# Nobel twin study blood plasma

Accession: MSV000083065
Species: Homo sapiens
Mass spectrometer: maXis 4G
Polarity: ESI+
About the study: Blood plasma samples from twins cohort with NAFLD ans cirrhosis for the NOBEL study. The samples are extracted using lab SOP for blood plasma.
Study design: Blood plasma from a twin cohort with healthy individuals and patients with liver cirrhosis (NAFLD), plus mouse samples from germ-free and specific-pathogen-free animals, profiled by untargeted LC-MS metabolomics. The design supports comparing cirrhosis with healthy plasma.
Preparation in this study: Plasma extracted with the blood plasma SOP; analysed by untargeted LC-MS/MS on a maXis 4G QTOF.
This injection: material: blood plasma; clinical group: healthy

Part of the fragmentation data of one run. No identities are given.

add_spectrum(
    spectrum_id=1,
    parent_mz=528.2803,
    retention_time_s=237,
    peak_mz=[86.0956,104.1045,132.1031,133.1010,183.0401,211.1201,259.1128,291.0678,297.2204,303.1263,339.1207,348.0805,354.0913,374.0964,392.2003,397.6917,411.1794,419.0507,437.2387,469.1787,476.2443,505.6519],
    h=[100,16,25,16,20,16,19,16,17,16,16,17,16,17,18,16,19,18,16,16,16,16]
)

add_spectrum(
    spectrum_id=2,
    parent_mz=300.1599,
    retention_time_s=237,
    peak_mz=[85.0902,94.0709,96.0789,124.0851,125.0573,137.0598,141.0806,156.1031,157.1102,160.1216,179.1387,189.0449,199.0648,199.9807,209.0688,213.0028,236.1096,251.0508,255.1113,282.1039,283.1085,300.1591],
    h=[4,4,5,4,5,4,4,3,6,4,4,5,3,3,5,4,4,4,6,4,6,100]
)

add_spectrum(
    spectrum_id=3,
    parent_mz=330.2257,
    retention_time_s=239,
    peak_mz=[81.0684,86.0343,88.0368,141.1208,167.0384,171.0688,187.1101,189.0813,199.1212,210.0907,225.0743,227.0850,227.1143,228.1272,236.9424,255.1123,257.1188,283.1070,285.0895,301.1163,315.2023,330.2243],
    h=[17,11,15,14,12,13,12,14,15,17,20,18,22,12,11,95,12,25,11,100,15,73]
)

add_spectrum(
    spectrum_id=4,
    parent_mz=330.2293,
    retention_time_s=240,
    peak_mz=[88.0757,147.0814,158.0489,159.0677,163.0414,172.0971,184.9527,190.1247,207.0559,211.0862,223.1009,235.1066,240.0898,255.1123,261.8332,268.0827,271.1638,283.1061,301.1186,326.2168,327.0390,330.2305],
    h=[15,16,15,17,15,16,14,15,17,28,15,17,16,84,16,14,15,19,100,16,15,31]
)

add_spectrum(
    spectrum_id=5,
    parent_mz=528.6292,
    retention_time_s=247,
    peak_mz=[113.0573,114.0637,127.0384,135.9379,157.0843,164.9909,167.0668,185.0795,215.9361,243.1212,311.1259,313.2201,330.0562,338.0327,339.0652,359.0801,362.0962,376.9659,435.0015,493.0496,494.0512,495.0450],
    h=[45,29,63,30,39,16,17,35,16,29,19,19,30,28,100,72,25,16,22,68,19,22]
)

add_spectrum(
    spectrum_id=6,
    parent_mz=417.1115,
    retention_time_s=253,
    peak_mz=[89.0604,156.0121,169.0816,200.0386,202.0180,202.1060,207.0303,207.0692,209.1142,228.0314,228.0992,228.1898,229.0392,235.0446,246.0491,249.0433,264.0546,292.8922,303.1424,335.1758,415.1754,417.1118],
    h=[10,11,9,9,10,10,10,11,10,37,10,13,10,9,48,11,31,10,13,9,13,100]
)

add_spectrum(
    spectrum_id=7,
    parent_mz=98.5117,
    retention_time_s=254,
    peak_mz=[77.9519,87.0060,94.0261,96.0105],
    h=[15,38,16,100]
)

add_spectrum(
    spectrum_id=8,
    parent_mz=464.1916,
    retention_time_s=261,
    peak_mz=[108.0869,131.0833,132.0555,137.0592,143.0846,161.0639,164.1031,171.0448,203.0698,204.0718,207.0202,215.1020,227.0669,263.1458,263.9747,266.1062,277.1452,288.1588,289.1637,379.1037,444.7464,464.1934],
    h=[2,3,3,7,3,4,2,3,52,9,3,3,3,3,2,4,3,100,31,2,3,55]
)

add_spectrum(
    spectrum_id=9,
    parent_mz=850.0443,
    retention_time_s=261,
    peak_mz=[107.9626,182.9702,196.1047,236.9561,272.1478,299.1357,300.9041,309.0135,396.0656,459.9846,469.7791,519.5598,524.2453,529.3423,563.9811,592.0409,607.9719,655.9459,742.9206,808.0074,827.2801,850.0441],
    h=[22,17,18,16,24,16,17,16,20,23,16,15,17,15,24,21,16,16,16,100,16,36]
)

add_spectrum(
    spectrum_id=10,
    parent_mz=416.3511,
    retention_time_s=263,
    peak_mz=[76.0395,116.0414,126.9740,185.0477,186.1313,205.0393,211.0633,212.1368,285.1241,299.1382,300.1455,319.1196,337.1003,339.1079,351.6975,355.1660,359.1089,375.0106,375.1566,383.0584,399.1968,416.3553],
    h=[4,6,4,4,5,4,10,4,5,52,9,5,4,5,4,4,4,6,5,4,4,100]
)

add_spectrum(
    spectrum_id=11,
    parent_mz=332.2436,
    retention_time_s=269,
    peak_mz=[85.0291,93.0694,107.0825,122.0245,133.0626,144.1037,145.0518,188.1299,198.0871,209.1178,218.9836,224.1096,245.1474,247.1681,257.0407,287.0771,287.1342,296.1710,303.1211,313.1151,315.1315,332.2451],
    h=[29,7,4,5,7,5,10,6,5,5,6,5,5,5,6,6,6,5,4,5,7,100]
)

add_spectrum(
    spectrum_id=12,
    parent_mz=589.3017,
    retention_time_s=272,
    peak_mz=[84.0819,104.1067,184.0704,214.0430,224.0697,262.8730,265.1315,284.1456,339.1811,343.1644,344.1678,351.0206,467.2429,479.3871,491.0370,551.1509,563.2085,574.3195,580.6176,586.0769,586.1990,589.3060],
    h=[9,23,48,8,6,7,7,10,8,100,19,7,12,7,7,8,7,14,8,10,7,30]
)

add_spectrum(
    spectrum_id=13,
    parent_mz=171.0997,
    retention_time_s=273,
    peak_mz=[83.0848,99.0824,105.0496,109.0977,125.0974,125.9639,128.9860,138.9816,147.0502,149.9412,155.1067,156.0311,157.0699,164.9798,171.1016],
    h=[11,13,11,8,11,8,9,10,8,15,7,11,14,10,100]
)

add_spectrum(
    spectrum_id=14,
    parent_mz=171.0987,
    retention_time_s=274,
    peak_mz=[81.0333,84.9610,89.0391,110.9781,111.0803,114.0265,119.0474,130.0071,148.0612,149.0283,149.9355,153.1320,165.0037,165.9810,167.9471,171.0981],
    h=[11,8,13,24,13,17,13,15,13,20,10,9,11,7,9,100]
)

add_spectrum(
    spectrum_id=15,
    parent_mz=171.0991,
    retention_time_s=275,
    peak_mz=[98.9838,111.0776,117.0072,124.0899,125.0571,128.9853,134.9920,139.9778,143.9980,145.9440,153.9641,157.0738,171.1004],
    h=[11,11,11,15,6,10,13,9,11,10,11,13,100]
)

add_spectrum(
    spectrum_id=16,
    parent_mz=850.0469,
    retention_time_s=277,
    peak_mz=[80.9485,130.0488,167.9447,211.8825,252.1723,264.9279,265.0714,395.1170,412.2850,431.2917,503.1385,504.2501,550.9352,572.9914,579.7388,635.9328,691.5290,696.0031,769.4406,807.9964,844.8596,850.0541],
    h=[8,8,8,9,11,9,10,8,10,9,10,12,9,8,9,9,9,16,10,100,9,28]
)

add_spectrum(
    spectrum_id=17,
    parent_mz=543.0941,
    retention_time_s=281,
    peak_mz=[123.0410,127.8859,129.0527,136.0376,199.0228,212.0421,213.0466,214.0561,233.0811,301.0982,307.0667,310.1514,347.9723,363.0416,367.0829,369.2141,384.1143,389.0874,390.0824,399.0967,507.4924,543.0974],
    h=[17,11,11,15,18,15,19,21,11,14,12,12,11,11,11,12,13,100,18,12,14,45]
)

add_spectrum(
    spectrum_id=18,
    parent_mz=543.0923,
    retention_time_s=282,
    peak_mz=[80.9491,81.0327,118.0838,155.1041,165.9765,184.0667,191.0709,214.0504,269.9406,282.8858,360.0432,367.1433,389.0822,469.0060,489.9972,498.4893,499.0774,507.4940,526.5050,530.2893,540.6868,543.0877],
    h=[21,20,18,25,21,21,20,18,18,19,20,18,38,19,22,100,24,82,30,18,25,76]
)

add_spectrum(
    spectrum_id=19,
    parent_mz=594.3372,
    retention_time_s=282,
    peak_mz=[86.0941,104.1060,124.9976,157.1313,167.9485,171.1254,184.0725,185.0786,230.8506,323.0237,348.1821,363.1584,402.7303,417.9302,443.4581,449.1469,488.1620,576.3191,591.3369,592.2942,592.5007,594.3387],
    h=[19,64,22,25,24,23,71,22,20,23,31,21,22,23,20,22,23,33,38,20,23,100]
)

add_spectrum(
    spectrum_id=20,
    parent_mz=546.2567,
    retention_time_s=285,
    peak_mz=[95.0822,104.1087,109.1020,175.1199,182.0593,191.0880,197.0515,197.0807,198.1331,241.0714,253.9229,263.0597,299.1605,335.1891,375.1868,412.2797,477.1707,499.5070,507.1093,526.5151,527.1551,543.2571],
    h=[7,10,9,7,13,8,8,100,7,7,7,7,7,30,19,8,7,8,7,8,7,12]
)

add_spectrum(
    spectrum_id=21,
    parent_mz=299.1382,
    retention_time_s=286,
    peak_mz=[85.0283,111.0815,117.0719,125.0954,132.0125,145.1029,149.1337,151.0543,175.1173,182.1613,184.0718,199.0671,201.0654,202.1092,207.0959,212.1328,219.2077,249.1151,263.1148,271.1462,284.1168,299.1382],
    h=[7,8,9,12,7,8,11,8,16,8,12,9,8,8,12,7,7,15,9,15,12,100]
)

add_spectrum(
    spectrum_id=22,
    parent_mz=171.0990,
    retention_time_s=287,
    peak_mz=[83.0850,84.0795,85.0655,88.0139,97.0134,109.1007,111.0877,118.9996,128.9855,137.0569,146.9937,149.9388,150.0124,150.9770,152.1527,153.1273,169.0883,169.1226,171.0990],
    h=[12,7,5,6,6,4,8,7,5,12,5,8,5,4,5,9,7,3,100]
)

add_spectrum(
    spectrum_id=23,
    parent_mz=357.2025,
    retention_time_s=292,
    peak_mz=[81.0726,85.0658,109.0693,147.0783,166.9964,179.1186,193.0856,197.1042,204.1071,215.1254,216.0285,220.8230,229.0727,239.1157,242.1700,250.0722,272.2043,273.0557,277.1002,299.1313,321.2152,357.2053],
    h=[16,11,12,11,13,12,10,14,15,11,11,11,13,10,14,10,10,10,11,10,14,100]
)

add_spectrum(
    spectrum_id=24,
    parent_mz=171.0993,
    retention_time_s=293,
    peak_mz=[95.0497,106.0165,110.9739,128.9860,131.9303,134.9777,143.9958,150.0194,152.0696,153.0888,156.0727,159.0637,165.0100,171.1001],
    h=[8,3,6,6,21,6,6,6,5,6,10,11,6,100]
)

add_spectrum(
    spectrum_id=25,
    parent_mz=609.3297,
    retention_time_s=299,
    peak_mz=[104.1068,122.0610,135.1152,164.0715,180.0923,184.0729,235.9443,257.0634,303.1725,307.1518,322.6581,383.3048,405.1385,407.1500,430.8224,431.1181,431.3026,432.2259,501.1388,520.9030,543.1442,606.3658],
    h=[50,18,19,17,20,55,21,17,100,20,29,22,20,20,17,23,17,17,17,20,18,17]
)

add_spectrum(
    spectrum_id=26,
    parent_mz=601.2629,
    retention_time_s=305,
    peak_mz=[184.0729,189.1005,209.1075,219.0068,226.1024,253.1344,267.1117,285.1228,296.3007,297.1231,299.1415,300.1380,402.2143,404.1907,406.3989,426.9398,464.2176,564.3124,582.3237,583.2487,598.3158,601.2630],
    h=[52,18,21,18,25,16,19,20,17,56,66,39,17,16,15,15,19,20,16,29,25,100]
)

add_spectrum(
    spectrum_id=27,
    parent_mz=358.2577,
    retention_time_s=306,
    peak_mz=[80.9491,134.9337,137.1307,155.1411,163.1092,171.1050,174.0923,178.8876,182.0800,184.1677,190.9554,202.0741,224.0721,225.1282,232.1240,258.0935,274.2855,276.1945,297.1344,299.1888,339.1886,358.2606],
    h=[15,11,20,12,10,13,12,21,13,15,10,17,10,10,11,11,17,21,10,17,12,100]
)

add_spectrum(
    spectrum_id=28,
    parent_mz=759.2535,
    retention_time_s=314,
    peak_mz=[133.0058,181.0539,188.0310,235.0639,249.0434,253.0756,271.0831,272.0859,297.0630,298.1055,315.0881,316.0784,382.2162,403.2070,431.1707,475.1610,519.1556,520.1611,521.1329,537.1274,537.1640,635.0817],
    h=[10,16,11,52,11,100,24,16,29,11,22,18,12,16,15,22,88,21,11,15,29,11]
)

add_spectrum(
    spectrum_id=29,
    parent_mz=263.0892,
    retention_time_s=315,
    peak_mz=[83.0836,123.0773,178.1202,178.8472,179.8440,181.0387,183.1179,189.0432,197.0001,202.0441,202.0836,203.1055,204.0695,206.0287,241.1472,249.0760,251.8427,253.0375,263.0923],
    h=[16,16,22,5,8,8,6,16,8,13,14,10,12,14,17,12,9,7,100]
)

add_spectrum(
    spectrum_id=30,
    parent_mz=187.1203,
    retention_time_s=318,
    peak_mz=[76.9347,84.9602,98.0686,100.9888,102.9702,117.0779,123.0803,129.9689,135.0065,137.0591,141.9593,142.9611,143.0819,145.9507,157.0207,159.1223,165.0051,165.0731,170.1629,181.9506,183.0189,187.1180],
    h=[3,6,8,8,8,6,10,6,5,6,6,5,4,7,15,8,6,8,5,6,5,100]
)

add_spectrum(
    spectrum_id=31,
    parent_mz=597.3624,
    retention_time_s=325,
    peak_mz=[86.0960,104.1062,148.9248,184.0734,185.0814,205.1237,211.1142,241.0853,257.1320,263.0023,333.1881,379.0508,446.2840,540.2480,557.2910,564.3099,565.3145,566.3126,582.3277,584.3430,594.3386,595.3439],
    h=[9,29,3,100,3,4,3,4,7,3,3,3,3,3,6,27,7,8,10,4,3,4]
)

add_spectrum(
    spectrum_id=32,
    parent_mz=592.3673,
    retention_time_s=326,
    peak_mz=[85.0311,86.0950,125.0001,138.0651,171.1136,184.0751,199.0208,215.1284,247.1019,389.1154,398.1645,400.2664,408.2006,415.2710,431.2172,490.8463,504.2610,505.2713,558.2502,559.3448,589.2840,592.3700],
    h=[27,36,12,14,15,100,44,16,15,17,12,17,16,19,13,13,17,18,14,15,13,72]
)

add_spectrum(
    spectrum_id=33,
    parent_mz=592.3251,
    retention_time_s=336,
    peak_mz=[86.0953,104.1074,123.0761,140.0794,152.9924,166.0893,179.0723,184.0732,185.0860,201.1694,233.0493,260.9885,367.2009,387.2318,391.2492,415.1788,424.8206,429.2319,455.1443,576.6534,590.2975,592.3279],
    h=[16,43,11,11,11,11,12,78,13,11,11,10,10,12,14,11,10,10,10,10,12,100]
)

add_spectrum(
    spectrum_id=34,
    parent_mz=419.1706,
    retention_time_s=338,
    peak_mz=[91.0521,111.0449,119.0484,120.0530,129.0507,137.0614,147.0473,147.0667,265.1093,283.1176,383.1439,401.1524],
    h=[4,5,100,8,4,4,3,2,25,12,6,2]
)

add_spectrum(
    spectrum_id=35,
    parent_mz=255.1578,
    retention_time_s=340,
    peak_mz=[95.0862,107.0865,109.0991,111.0823,115.0555,123.1134,137.0974,139.0722,145.1174,149.1305,151.1469,154.0937,156.8169,159.1098,167.1405,168.1481,181.0831,193.1589,195.1382,196.1388,210.1675,255.1597],
    h=[6,3,9,4,3,5,5,6,3,14,13,3,4,4,8,3,3,4,100,22,3,31]
)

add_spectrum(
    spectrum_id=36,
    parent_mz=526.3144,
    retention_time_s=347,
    peak_mz=[89.0609,104.1066,124.9970,127.0300,184.0737,185.0766,186.0770,217.0488,256.9623,258.1110,306.0260,313.1204,344.1385,353.2314,370.2120,436.3416,508.3179,509.3096,523.2029,524.3298,524.3605,526.3166],
    h=[9,9,18,9,83,12,8,8,9,11,8,9,11,10,8,9,8,9,8,12,9,100]
)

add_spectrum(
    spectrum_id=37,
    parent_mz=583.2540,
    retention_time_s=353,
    peak_mz=[184.0730,225.0983,238.1092,239.1141,240.1281,253.1370,269.1284,270.1364,285.1293,287.1345,297.1214,298.1244,299.1378,311.1077,365.1600,385.9750,399.1108,421.1705,465.2262,526.5065,580.2929,583.2575],
    h=[6,7,8,6,9,12,16,7,8,8,87,9,19,6,6,6,6,8,7,6,8,100]
)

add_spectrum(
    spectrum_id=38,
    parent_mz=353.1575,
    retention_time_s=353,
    peak_mz=[95.0859,104.1067,155.1094,159.1174,163.1349,170.1579,172.8771,223.1338,227.1420,233.1519,251.0090,256.9348,265.2715,270.0223,279.0787,291.1850,295.2473,305.0666,315.0385,333.1584,337.2191,353.1595],
    h=[13,9,10,10,10,11,10,12,11,9,10,12,10,11,15,11,15,10,12,9,10,100]
)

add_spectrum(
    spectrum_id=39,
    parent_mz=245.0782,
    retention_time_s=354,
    peak_mz=[83.0534,84.9614,105.0684,136.0749,136.9317,144.0918,149.0247,172.9010,178.9615,179.0412,190.9709,191.0618,213.9781,216.9839,219.0161,224.0720,229.0256,245.0807],
    h=[7,6,5,5,5,5,6,7,7,2,4,8,7,8,7,6,6,100]
)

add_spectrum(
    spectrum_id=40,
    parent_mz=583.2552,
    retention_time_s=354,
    peak_mz=[133.0843,192.0846,192.1800,197.1315,240.1019,241.1337,254.1354,267.1157,269.1190,270.0996,297.1255,299.1377,303.1086,304.8567,510.2320,511.6683,517.0505,522.2952,523.2471,577.6353,580.3566,583.2609],
    h=[23,17,18,17,20,24,22,22,17,21,51,29,15,20,20,17,16,17,17,27,23,100]
)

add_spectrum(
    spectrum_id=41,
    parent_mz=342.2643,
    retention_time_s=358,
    peak_mz=[85.0274,86.0296,93.0706,108.0879,129.0694,135.1171,144.0996,145.0250,160.0754,162.9494,163.1496,184.0771,188.9945,194.0915,240.2327,241.2425,242.1064,269.2029,283.1886,327.0968,340.2491,342.2661],
    h=[44,3,3,2,1,1,3,1,1,2,1,2,1,1,18,3,1,1,11,1,3,100]
)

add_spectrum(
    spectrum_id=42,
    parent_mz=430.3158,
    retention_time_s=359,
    peak_mz=[81.0714,85.0283,111.0816,116.9975,144.1038,145.0207,157.1029,184.0739,198.9722,205.1867,222.1119,249.0234,252.0658,269.2140,287.2115,295.0074,315.1450,317.1433,325.2354,389.1759,413.3054,430.3188],
    h=[14,32,9,6,21,6,8,10,5,9,9,7,6,6,7,6,6,6,7,7,7,100]
)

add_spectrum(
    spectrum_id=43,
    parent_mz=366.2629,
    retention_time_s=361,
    peak_mz=[85.0275,87.0339,97.0671,107.0512,107.0866,123.1158,137.0638,142.9926,157.0529,163.1455,170.9902,174.9788,181.0802,187.1479,214.0129,234.1913,247.1304,305.8760,311.1807,326.0892,364.2537,366.2653],
    h=[31,4,7,4,5,4,5,4,6,8,4,5,6,7,5,4,4,7,4,4,4,100]
)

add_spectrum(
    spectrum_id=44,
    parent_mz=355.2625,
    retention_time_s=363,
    peak_mz=[85.0164,119.0838,121.1028,144.0903,151.0721,161.1326,165.0678,175.9802,181.0975,185.0744,213.1598,229.1534,231.1037,245.0862,245.1602,257.1544,259.1696,262.1216,312.1271,344.3292,348.1618,355.2654],
    h=[15,23,15,16,16,18,20,18,18,20,18,16,16,22,16,16,26,17,16,16,19,100]
)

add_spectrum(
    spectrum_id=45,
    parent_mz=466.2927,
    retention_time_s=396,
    peak_mz=[104.1081,105.0726,112.0191,125.0018,134.0996,166.0643,184.0756,185.0750,241.1613,268.1949,271.2534,285.0755,287.2637,295.1440,352.1493,358.3409,393.1989,411.2933,419.6612,432.2838,447.3112,466.2958],
    h=[54,5,8,5,6,5,29,8,8,5,5,5,5,6,7,5,7,8,6,5,11,100]
)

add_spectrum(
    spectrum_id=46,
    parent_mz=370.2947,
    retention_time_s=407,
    peak_mz=[81.0664,85.0271,95.0844,97.0304,109.1003,113.0937,117.0703,119.0818,135.1150,191.1847,199.0972,202.1016,227.1306,283.8827,289.2227,311.1782,311.2264,312.2119,324.2153,327.2327,368.2792,370.2969],
    h=[4,49,5,5,4,4,4,4,4,3,5,5,4,4,6,5,8,5,4,4,13,100]
)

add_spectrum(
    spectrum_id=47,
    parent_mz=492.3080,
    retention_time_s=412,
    peak_mz=[86.0950,93.0719,104.1074,112.1200,119.0833,146.9865,184.0725,185.0794,258.0724,285.2419,287.2490,318.3243,350.3022,351.2863,431.2204,437.2119,455.2910,474.2947,490.1374,490.2374,490.2916,492.3042],
    h=[9,11,38,7,6,8,94,6,6,35,7,7,8,6,33,6,6,15,6,7,100,71]
)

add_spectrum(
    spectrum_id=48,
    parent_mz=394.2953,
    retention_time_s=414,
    peak_mz=[84.9573,85.0294,104.1062,105.1415,107.0875,129.0672,144.1002,147.0848,163.1114,167.1069,170.9658,204.1498,239.1163,245.0290,252.0920,257.1834,280.9893,333.2009,335.3134,364.0858,392.2525,394.2982],
    h=[7,15,5,9,8,8,14,11,7,14,8,9,11,7,9,7,6,5,9,9,9,100]
)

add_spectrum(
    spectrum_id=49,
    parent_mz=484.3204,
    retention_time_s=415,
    peak_mz=[104.1054,127.0314,129.0473,167.0609,184.0693,185.0979,186.1060,261.1869,276.9476,336.2521,363.2422,381.2607,382.2388,427.2423,434.7340,440.3325,441.3322,442.2995,442.3214,446.1952,481.3094,484.3216],
    h=[14,10,7,8,15,16,27,7,6,17,14,11,7,7,6,100,31,7,10,7,6,72]
)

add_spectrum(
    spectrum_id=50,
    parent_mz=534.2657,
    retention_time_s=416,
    peak_mz=[104.1095,131.9921,145.0188,153.9986,177.9198,177.9984,179.9937,184.0690,195.0258,205.9892,223.0200,237.2282,298.0576,300.0526,306.2459,365.2663,415.2638,431.0441,459.2348,460.2367,491.0447,534.2672],
    h=[10,21,17,30,10,78,20,16,19,17,26,10,16,12,50,15,17,11,53,24,13,100]
)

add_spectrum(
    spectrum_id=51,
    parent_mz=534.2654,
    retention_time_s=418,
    peak_mz=[124.0366,139.1133,145.0440,153.9998,162.0226,177.0339,177.9940,179.9939,184.0740,235.0171,248.9568,254.2502,275.1359,281.2207,306.2122,306.2497,459.2439,460.2392,462.7384,476.1561,494.1772,532.2166],
    h=[14,14,16,24,14,15,24,13,100,22,16,19,16,13,16,35,20,19,15,17,13,14]
)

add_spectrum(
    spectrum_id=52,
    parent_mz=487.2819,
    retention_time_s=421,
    peak_mz=[86.0968,104.1069,105.1101,146.9809,162.9471,163.0164,180.9563,184.0746,216.9798,236.9851,285.2452,286.2437,387.1980,403.1477,431.2165,432.2194,433.2221,450.2995,457.7491,487.2816],
    h=[10,100,7,20,9,2,5,8,3,3,22,4,3,2,82,12,3,10,7,71]
)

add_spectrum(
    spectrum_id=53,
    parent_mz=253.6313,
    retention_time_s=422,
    peak_mz=[85.1020,86.0982,95.0864,104.1092,112.9900,124.9996,131.0015,139.0348,148.0338,149.1355,158.0396,162.1299,162.9480,172.0752,181.9904,184.0710,194.2080,198.9663,226.0202,238.1929,240.0295,245.1254],
    h=[34,23,17,12,47,20,35,17,30,16,16,15,24,16,14,100,19,45,14,13,14,15]
)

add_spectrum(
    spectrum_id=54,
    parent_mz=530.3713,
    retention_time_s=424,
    peak_mz=[81.0607,184.0759,191.1056,216.0952,217.0921,240.1223,271.1303,281.0301,312.2200,337.1248,341.1048,341.1708,353.2730,383.1883,384.0040,384.0923,422.0959,429.1927,431.7453,458.3542,528.3885,530.3671],
    h=[25,36,21,22,22,20,21,19,24,24,23,22,48,19,21,21,26,22,19,27,24,100]
)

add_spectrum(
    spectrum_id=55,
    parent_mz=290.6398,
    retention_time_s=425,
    peak_mz=[84.0788,86.0949,104.1048,123.0814,139.0091,154.9398,161.0260,162.9464,169.1540,170.9736,173.1494,181.0243,184.0744,185.1339,201.0307,205.0397,215.0585,215.0979,240.1003,248.9872,255.9956,261.0910],
    h=[14,15,50,26,19,16,11,21,16,14,14,14,28,17,14,14,17,15,100,13,12,13]
)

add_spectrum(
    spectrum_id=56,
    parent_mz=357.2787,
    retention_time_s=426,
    peak_mz=[81.0729,95.0822,109.1023,131.0843,133.1005,135.1171,137.1347,147.1154,149.0941,149.1359,161.1310,173.1310,175.1468,201.1593,203.1824,221.1543,229.1891,247.1754,275.1948,339.2687,340.2687,357.2809],
    h=[6,5,8,7,6,11,8,9,7,7,8,6,12,6,6,6,6,12,8,12,7,100]
)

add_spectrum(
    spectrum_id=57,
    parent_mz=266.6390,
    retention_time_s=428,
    peak_mz=[86.0956,104.1063,112.9912,118.9206,124.9991,136.9307,139.0295,154.9418,162.9439,177.0066,180.9585,181.0276,184.0763,186.0929,198.9612,206.9653,216.9874,239.0982,240.0988,241.1091,248.0934,258.0314],
    h=[52,27,30,15,36,17,9,14,41,10,12,32,49,11,15,18,16,9,100,12,9,11]
)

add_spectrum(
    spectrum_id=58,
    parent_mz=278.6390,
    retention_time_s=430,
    peak_mz=[79.0547,86.0951,104.1060,112.9908,118.9198,124.9979,131.0027,136.9320,148.0361,154.9388,162.9434,180.9576,184.0723,198.9698,210.9673,216.9799,221.0913,222.0974,224.1010,240.0951,244.0287,270.1389],
    h=[10,25,32,27,12,14,10,9,5,5,7,20,100,6,6,7,6,6,8,20,5,13]
)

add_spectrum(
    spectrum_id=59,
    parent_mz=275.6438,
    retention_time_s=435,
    peak_mz=[95.0864,112.9953,125.0008,134.1122,144.9962,146.9944,152.9064,162.9464,163.0184,168.9213,176.1128,184.0731,192.9543,196.9274,215.1331,232.9541,237.9934,239.0172,240.0965,241.1115,250.9332,255.9978],
    h=[30,22,36,18,19,22,23,49,19,19,18,100,20,24,18,18,47,18,55,18,21,26]
)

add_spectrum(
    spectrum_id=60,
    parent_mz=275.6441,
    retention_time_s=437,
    peak_mz=[81.0695,104.1057,111.1192,121.1021,135.9265,162.9478,166.0273,175.0316,181.0210,184.0721,198.9694,199.9355,214.9403,222.0283,222.9417,237.9935,250.9379,254.9868,256.0031,272.9621,274.0149,274.1287],
    h=[56,50,33,20,21,34,27,29,22,100,19,20,42,23,25,55,19,33,26,19,21,20]
)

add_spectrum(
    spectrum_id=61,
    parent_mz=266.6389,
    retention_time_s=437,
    peak_mz=[83.0842,86.0963,104.1075,112.9907,124.9991,131.0014,135.9219,136.9303,154.9415,158.0373,162.9446,167.0466,180.9596,184.0731,185.0744,192.9602,216.9806,228.9795,240.0970,241.1043,246.9929,258.1334],
    h=[13,15,94,51,6,36,10,11,22,13,22,13,23,100,8,15,7,22,16,7,9,7]
)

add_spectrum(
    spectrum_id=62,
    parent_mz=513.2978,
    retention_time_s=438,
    peak_mz=[86.0941,104.1058,105.1086,121.1008,124.9979,146.9817,162.9462,180.9536,184.0739,216.9756,237.2272,240.1004,311.2580,312.2487,333.2394,413.2090,447.1780,457.2325,458.2384,467.3488,476.3035,513.2959],
    h=[7,100,11,4,6,26,14,4,51,5,4,4,31,5,4,8,7,99,12,5,5,77]
)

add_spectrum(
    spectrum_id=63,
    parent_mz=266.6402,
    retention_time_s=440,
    peak_mz=[100.9882,104.1061,109.1044,112.9926,118.9210,130.9957,136.9278,149.0117,154.9382,158.0352,162.9480,184.0734,190.9630,192.9617,202.9969,205.1938,210.9698,240.0435,240.0842,244.0229,245.0949,255.9952],
    h=[18,84,18,19,31,25,33,23,23,29,72,100,17,25,21,19,46,27,18,19,21,17]
)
